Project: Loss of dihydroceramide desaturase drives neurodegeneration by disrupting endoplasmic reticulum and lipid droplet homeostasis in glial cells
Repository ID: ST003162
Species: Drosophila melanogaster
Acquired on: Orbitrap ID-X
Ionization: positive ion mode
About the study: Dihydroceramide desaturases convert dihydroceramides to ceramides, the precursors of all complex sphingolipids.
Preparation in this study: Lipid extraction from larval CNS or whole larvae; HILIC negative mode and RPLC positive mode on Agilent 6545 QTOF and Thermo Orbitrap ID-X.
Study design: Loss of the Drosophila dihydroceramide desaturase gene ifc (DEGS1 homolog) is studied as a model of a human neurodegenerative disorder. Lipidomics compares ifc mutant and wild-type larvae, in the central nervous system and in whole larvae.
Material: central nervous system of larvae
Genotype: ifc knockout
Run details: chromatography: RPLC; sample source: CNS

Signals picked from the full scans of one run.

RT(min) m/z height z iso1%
21.84 815.665 5.3e4 - -
21.85 896.749 3.9e4 - -
21.87 766.692 1.7e5 - -
21.89 738.661 2.0e5 1 56
21.89 743.616 5.1e4 1 54
21.89 767.695 9.1e4 1 31
21.90 808.739 4.9e4 1 59
21.95 848.770 4.4e4 - -
21.95 792.707 2.4e5 - -
21.95 769.632 6.6e4 1 55
21.95 794.714 4.0e4 - -
21.96 764.676 2.8e5 1 49
21.96 1419.005 4.4e4 1 90
21.97 834.754 5.9e4 1 65
21.97 793.711 1.2e5 - -
22.01 766.690 4.9e4 - -
22.02 882.733 4.3e4 1 65
22.10 795.647 8.0e4 - -
22.11 860.770 6.5e4 1 76
22.11 920.311 4.6e4 1 79
22.12 818.723 2.5e5 1 57
22.12 874.786 4.7e4 1 64
22.13 796.651 5.2e4 1 28
22.15 982.277 3.1e5 - -
22.15 1007.288 3.0e5 1 91
22.15 1022.305 1.2e5 1 81
22.16 817.710 1.1e5 - -
22.17 983.276 1.9e5 1 57
22.17 1021.304 1.2e5 - -
22.17 752.676 4.0e4 1 55
22.18 816.707 1.9e5 - -
22.18 844.738 1.6e5 1 52
22.18 821.663 4.9e4 1 59
22.18 886.785 3.9e4 1 62
22.22 843.726 1.0e5 - -
22.22 847.678 4.4e4 - -
22.22 912.801 3.9e4 1 62
22.23 870.754 1.2e5 1 70
22.24 842.723 1.9e5 - -
22.36 253.239 8.3e4 - -
22.42 225.207 9.8e4 - -
22.43 740.676 1.0e5 1 61
22.44 768.704 7.6e4 1 60
22.46 836.770 1.3e5 1 49
22.47 771.647 1.2e5 1 57
22.47 850.786 8.4e4 1 64
22.50 813.637 4.0e4 - -
22.51 863.789 1.2e5 - -
22.51 994.330 3.9e4 - -
22.52 797.663 2.1e5 1 56
22.53 862.786 2.0e5 - -
22.53 876.801 1.4e5 1 61
22.54 864.792 4.1e4 1 26
22.57 823.678 2.6e5 1 56
22.57 903.820 1.1e5 1 33
22.57 839.652 5.0e4 1 56
22.57 859.750 3.9e4 1 50
22.58 888.801 2.6e5 1 64
22.59 902.817 1.7e5 - -
22.60 1096.323 2.6e5 1 88
22.60 1095.322 2.3e5 - -
22.62 915.820 7.7e4 1 35
22.63 873.773 2.2e5 1 34
22.63 929.836 4.7e4 1 37
22.65 849.694 1.2e5 1 61
22.65 914.817 1.0e5 - -
22.69 928.832 7.3e4 - -
22.72 780.707 4.4e4 1 56
22.73 898.786 2.3e5 1 70
22.73 954.848 5.3e4 1 70
22.74 950.796 5.3e4 1 90
22.74 908.749 2.5e5 1 71
22.74 921.744 7.6e4 1 65
22.74 885.673 7.1e4 1 74
22.74 897.769 3.8e4 - -
22.75 870.754 3.1e5 1 63
22.75 907.729 9.3e4 - -
22.75 875.710 7.9e4 1 55
22.75 940.832 6.5e4 1 74
22.76 806.723 5.4e4 1 59
22.77 834.754 4.2e4 - -
22.81 896.770 4.2e4 - -
22.84 728.659 6.4e4 1 45
22.85 700.627 6.2e4 1 40
22.85 473.265 5.0e4 - -
22.95 768.707 5.9e4 1 62
22.95 1169.341 3.0e5 - -
22.95 878.817 8.3e4 - -
22.95 1174.338 8.1e4 1 45
22.96 823.757 2.1e5 1 31
22.96 799.679 1.2e5 1 55
22.97 864.801 1.3e5 1 58
22.97 879.820 6.7e4 1 29
22.99 905.836 1.6e5 1 37
23.00 841.668 7.1e4 1 50
23.01 904.832 2.8e5 - -
23.02 861.766 5.7e4 - -
23.02 903.817 3.9e4 - -
23.04 887.781 8.2e4 1 58
23.04 867.684 7.9e4 - -
23.04 930.848 3.0e5 1 69
23.06 868.687 4.4e4 - -
23.10 942.848 1.4e5 1 68
23.10 956.864 8.9e4 1 66
23.11 877.725 1.3e5 1 59
23.15 782.723 4.1e4 - -
23.18 898.786 1.5e5 1 68
23.18 926.817 1.1e5 1 69
23.18 836.769 4.9e4 1 65
23.18 903.741 4.2e4 1 63
23.20 808.739 5.8e4 1 58
23.21 1246.359 3.1e5 1 62
23.21 862.785 4.5e4 1 65
23.21 1236.340 4.2e4 - -
23.23 834.754 5.2e4 - -
23.23 1235.342 9.6e4 - -
23.31 473.265 4.0e4 1 37
23.36 907.852 4.5e4 - -
23.37 796.738 9.7e4 1 56
23.38 827.710 8.0e4 1 61
23.38 906.848 6.2e4 - -
23.39 892.832 1.1e5 1 61
23.40 932.864 2.1e5 1 71
23.41 918.848 3.1e5 1 61
23.41 853.725 2.6e5 1 67
23.42 869.699 4.4e4 1 67
23.42 946.870 5.5e4 - -
23.42 895.715 3.8e4 1 67
23.44 944.864 2.5e5 1 66
23.44 879.741 2.3e5 1 69
23.44 958.879 1.7e5 1 71
23.44 1310.361 5.1e4 1 39
23.47 1321.377 2.1e5 1 53
23.47 1309.361 9.9e4 - -
23.48 900.801 2.0e5 1 68
23.48 928.832 1.7e5 1 60
23.48 905.757 4.2e4 1 58
23.48 970.879 4.9e4 1 58
23.54 810.754 6.6e4 1 60
23.54 838.785 5.0e4 1 65
23.59 836.770 5.3e4 1 57
23.59 864.801 3.9e4 - -
23.65 1391.397 2.6e5 1 128
23.65 1422.449 3.9e4 1 59
23.67 1384.379 5.2e4 1 47
23.67 1421.449 4.0e4 - -
23.72 853.804 5.7e4 - -
23.74 824.770 1.2e5 1 52
23.74 852.801 9.0e4 - -
23.74 894.848 3.9e4 1 54
23.76 850.786 1.5e5 1 58
23.76 946.879 1.0e5 1 69
23.76 881.757 9.2e4 1 51
23.76 960.895 7.7e4 1 59
23.77 902.817 2.5e5 1 70
23.77 930.848 1.8e5 1 74
23.77 920.864 4.4e4 - -
23.78 972.895 6.2e4 1 66
23.79 986.910 4.1e4 1 78
23.80 907.772 5.9e4 1 57
23.82 1465.416 1.7e5 1 145
23.86 838.785 4.7e4 - -
23.99 1498.408 3.1e5 1 148
24.05 880.832 7.8e4 1 59
24.06 906.847 4.1e4 1 61
24.07 852.801 8.2e4 1 64
24.08 878.816 5.7e4 - -
24.08 932.863 3.9e4 1 67
24.09 904.832 4.2e4 1 69
24.27 225.209 4.2e4 - -
24.35 880.832 7.1e4 1 60
24.35 908.863 5.4e4 1 67
24.59 936.895 3.8e4 1 75
24.61 908.864 6.0e4 1 59
24.69 225.209 5.2e4 - -
24.73 225.209 4.4e4 - -
24.76 225.209 4.8e4 - -
24.79 225.209 6.1e4 - -
25.12 890.890 4.0e4 1 71
25.23 225.209 8.5e4 1 12
25.31 225.209 7.2e4 - -
25.34 225.209 6.8e4 - -
25.38 225.209 8.1e4 - -
25.50 225.209 9.7e4 - -
